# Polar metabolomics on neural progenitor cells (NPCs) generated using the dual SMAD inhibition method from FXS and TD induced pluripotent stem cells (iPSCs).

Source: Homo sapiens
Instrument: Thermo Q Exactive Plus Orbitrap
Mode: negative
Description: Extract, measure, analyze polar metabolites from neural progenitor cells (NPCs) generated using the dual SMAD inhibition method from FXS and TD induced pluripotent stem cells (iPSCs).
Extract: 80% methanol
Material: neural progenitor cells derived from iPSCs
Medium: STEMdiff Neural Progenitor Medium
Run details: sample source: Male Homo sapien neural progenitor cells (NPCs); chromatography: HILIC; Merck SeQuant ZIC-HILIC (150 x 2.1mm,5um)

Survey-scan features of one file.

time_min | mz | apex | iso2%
15.64 | 117.020 | 6.5e5 | -
15.64 | 215.057 | 2.5e5 | -
15.64 | 201.089 | 2.0e5 | -
15.64 | 174.030 | 1.9e5 | -
15.64 | 92.013 | 1.8e5 | -
15.64 | 187.081 | 1.8e5 | -
15.64 | 131.043 | 1.7e5 | -
15.64 | 162.041 | 1.7e5 | -
15.64 | 165.066 | 1.5e5 | -
15.64 | 188.082 | 1.5e5 | -
15.64 | 176.065 | 1.5e5 | -
15.64 | 192.052 | 1.4e5 | -
15.64 | 196.072 | 1.4e5 | -
15.68 | 117.019 | 5.3e5 | -
15.69 | 406.903 | 2.6e5 | -
15.71 | 138.066 | 6.7e5 | -
15.71 | 186.066 | 1.8e5 | -
15.71 | 94.037 | 1.8e5 | -
15.71 | 175.025 | 1.5e5 | -
15.73 | 174.954 | 1.4e5 | -
15.78 | 250.948 | 2.6e5 | -
15.80 | 328.926 | 2.9e5 | -
15.83 | 117.020 | 5.9e5 | -
15.83 | 163.069 | 1.3e5 | -
16.07 | 117.019 | 6.9e5 | -
16.07 | 85.003 | 1.9e5 | -
16.07 | 197.057 | 1.5e5 | -
16.07 | 143.045 | 1.5e5 | -
16.09 | 118.003 | 4.6e5 | -
16.09 | 186.067 | 2.1e5 | -
16.09 | 201.041 | 1.8e5 | -
16.09 | 190.081 | 1.6e5 | -
16.09 | 165.066 | 1.6e5 | -
16.09 | 204.077 | 1.6e5 | -
16.09 | 108.027 | 1.5e5 | -
16.09 | 163.069 | 1.5e5 | -
16.09 | 188.082 | 1.5e5 | -
16.09 | 152.082 | 1.5e5 | -
16.09 | 187.098 | 1.4e5 | -
16.09 | 169.061 | 1.4e5 | -
16.21 | 117.020 | 6.4e5 | -
16.24 | 197.057 | 1.5e5 | -
16.26 | 87.019 | 1.6e5 | -
16.26 | 152.082 | 1.4e5 | -
16.26 | 122.032 | 1.3e5 | -
16.28 | 117.020 | 6.4e5 | -
16.28 | 76.987 | 3.1e5 | -
16.28 | 93.027 | 1.5e5 | -
16.28 | 134.054 | 1.3e5 | -
16.38 | 71.012 | 1.4e5 | -
